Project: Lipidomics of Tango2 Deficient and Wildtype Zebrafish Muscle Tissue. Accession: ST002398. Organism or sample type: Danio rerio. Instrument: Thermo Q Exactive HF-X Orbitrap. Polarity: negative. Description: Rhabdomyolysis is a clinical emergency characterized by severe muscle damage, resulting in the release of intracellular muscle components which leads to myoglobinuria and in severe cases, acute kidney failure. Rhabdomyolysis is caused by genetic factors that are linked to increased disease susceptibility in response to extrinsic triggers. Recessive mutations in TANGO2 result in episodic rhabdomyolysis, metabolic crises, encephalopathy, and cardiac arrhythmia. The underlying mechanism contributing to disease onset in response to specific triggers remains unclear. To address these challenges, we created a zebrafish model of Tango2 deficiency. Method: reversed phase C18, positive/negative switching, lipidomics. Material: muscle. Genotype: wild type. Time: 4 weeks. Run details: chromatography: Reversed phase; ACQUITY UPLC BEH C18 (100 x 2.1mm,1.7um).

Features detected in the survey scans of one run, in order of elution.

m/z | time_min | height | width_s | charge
518.1621 | 4.32 | 4.2e5 | 16 | -
283.2434 | 4.32 | 3.9e5 | 12 | -
481.2027 | 4.32 | 3.7e5 | 10 | -
463.2092 | 4.32 | 3.6e5 | 16 | -
455.1046 | 4.32 | 2.9e5 | 14 | -
301.6730 | 4.32 | 2.6e5 | 14 | -
358.9943 | 4.32 | 2.3e5 | 25 | -
320.9963 | 4.32 | 2.3e5 | 29 | -
297.2435 | 4.32 | 1.9e5 | 12 | -
472.1055 | 4.32 | 1.8e5 | 12 | -
298.9933 | 4.32 | 1.8e5 | 10 | -
283.0003 | 4.32 | 1.5e5 | 23 | -
863.5547 | 4.35 | 6.8e5 | 26 | -
305.0025 | 4.35 | 1.4e5 | 8 | -
539.0316 | 4.37 | 2.6e5 | 23 | -
220.8449 | 4.39 | 2.2e5 | 11 | -
861.6226 | 4.42 | 2.6e5 | 36 | -
434.0261 | 4.42 | 1.9e5 | 13 | -
297.8691 | 4.42 | 1.6e5 | 13 | -
437.3641 | 4.44 | 4.2e5 | 36 | -
215.8684 | 4.44 | 4.0e5 | 26 | -
880.1452 | 4.44 | 3.6e5 | 13 | -
390.0405 | 4.44 | 3.5e5 | 16 | -
882.1435 | 4.44 | 3.5e5 | 20 | -
388.0436 | 4.44 | 3.4e5 | 17 | -
217.8654 | 4.44 | 2.7e5 | 24 | -
381.3385 | 4.47 | 1.2e6 | 25 | 1
542.1801 | 4.47 | 2.7e5 | 9 | -
862.6098 | 4.49 | 1.1e6 | 26 | -
920.1690 | 4.49 | 2.9e5 | 40 | -
294.1827 | 4.49 | 2.0e5 | 10 | -
846.0829 | 4.51 | 3.2e5 | 34 | -
229.9203 | 4.51 | 1.6e5 | 14 | -
864.5279 | 4.54 | 3.3e5 | 9 | -
450.2998 | 4.56 | 8.7e5 | 20 | 1
432.1238 | 4.56 | 3.2e5 | 127 | -
461.0033 | 4.56 | 2.9e5 | 171 | -
496.1042 | 4.56 | 2.9e5 | 53 | -
248.9959 | 4.56 | 2.3e5 | 27 | -
476.1010 | 4.56 | 2.1e5 | 14 | -
